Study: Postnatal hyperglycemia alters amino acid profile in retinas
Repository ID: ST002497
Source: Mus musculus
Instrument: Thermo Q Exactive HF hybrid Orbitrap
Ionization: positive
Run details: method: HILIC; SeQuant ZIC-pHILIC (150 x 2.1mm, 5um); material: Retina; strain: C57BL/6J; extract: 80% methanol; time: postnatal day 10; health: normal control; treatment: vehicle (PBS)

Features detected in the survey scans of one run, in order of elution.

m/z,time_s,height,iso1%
227.1133,535,7.0e4,-
230.0953,535,5.7e4,-
80.0501,535,5.3e4,-
171.0892,535,4.8e4,-
242.0688,535,4.7e4,-
261.1441,535,4.3e4,-
113.0350,537,2.3e5,-
328.0623,537,2.3e5,-
224.1124,537,2.0e5,-
284.0130,537,1.9e5,-
240.1085,537,1.0e5,-
192.0739,537,7.0e4,-
356.2173,537,6.8e4,-
165.1266,537,6.4e4,-
73.0781,537,5.8e4,-
95.0245,537,4.9e4,-
213.0942,537,4.8e4,-
283.0533,537,4.6e4,-
97.0765,537,4.4e4,-
98.0716,537,4.0e4,-
215.0940,537,3.5e4,-
633.1359,537,3.5e4,-
123.0968,538,3.7e5,-
284.1862,538,1.8e5,13
96.0813,538,1.3e5,-
307.0775,538,1.1e5,-
329.1735,538,1.0e5,-
246.1080,538,7.4e4,-
196.0631,538,5.3e4,-
935.5004,538,4.0e4,-
118.4416,538,3.7e4,-
263.1233,538,3.6e4,-
119.0833,539,3.0e5,-
146.0809,539,6.3e4,-
495.1862,539,4.9e4,-
475.1656,539,4.4e4,-
329.1561,539,3.9e4,-
310.1755,541,4.6e5,16
279.0464,541,2.8e5,-
347.1069,541,2.5e5,-
135.0300,541,1.9e5,-
72.0702,541,1.5e5,-
75.0762,541,1.4e5,-
152.0221,541,1.3e5,-
72.0923,541,1.3e5,-
611.1543,541,9.7e4,-
212.0381,541,7.6e4,-
388.0721,541,6.1e4,-
170.1315,541,5.1e4,-
192.1227,541,4.6e4,-
278.1228,541,4.3e4,-
306.1757,541,3.9e4,-
302.1593,541,3.8e4,-
293.1352,541,3.6e4,-
285.0957,542,3.5e5,-
115.0505,542,3.3e5,-
116.1387,542,1.3e5,-
152.0897,542,1.2e5,-
147.0472,542,1.1e5,-
239.1021,542,4.3e4,-
517.1686,543,2.6e5,-
217.1542,543,2.4e5,15
164.0736,543,1.9e5,-
103.0329,543,6.9e4,-
250.1392,543,5.9e4,-
344.1333,543,4.9e4,-
147.0762,545,6.4e4,-
891.5837,545,6.3e4,-
112.0871,545,6.0e4,-
260.1964,545,5.8e4,-
90.0555,546,1.6e5,-
333.1718,546,4.5e4,-
269.0876,547,3.0e5,-
139.0499,547,2.8e5,-
112.0510,547,2.0e5,-
267.1196,547,1.7e5,-
115.7273,547,1.1e5,-
155.0425,547,7.6e4,-
405.1756,547,6.8e4,-
518.1717,547,5.3e4,-
174.1598,549,2.9e5,-
215.1387,549,1.2e5,-
261.0899,549,1.2e5,-
163.1107,549,8.6e4,-
591.1778,549,8.1e4,-
605.1461,549,7.4e4,-
262.1280,549,6.2e4,-
228.0533,549,4.9e4,-
421.1437,550,1.4e5,-
114.0918,550,1.2e5,-
248.1236,550,9.8e4,-
98.0605,550,9.7e4,-
819.2990,550,6.9e4,-
203.1387,552,3.6e5,-
279.1005,552,2.4e5,13
651.2710,552,1.4e5,-
904.7819,552,7.4e4,-
116.4158,552,7.4e4,-
221.0168,552,7.0e4,-
275.0973,552,6.9e4,-
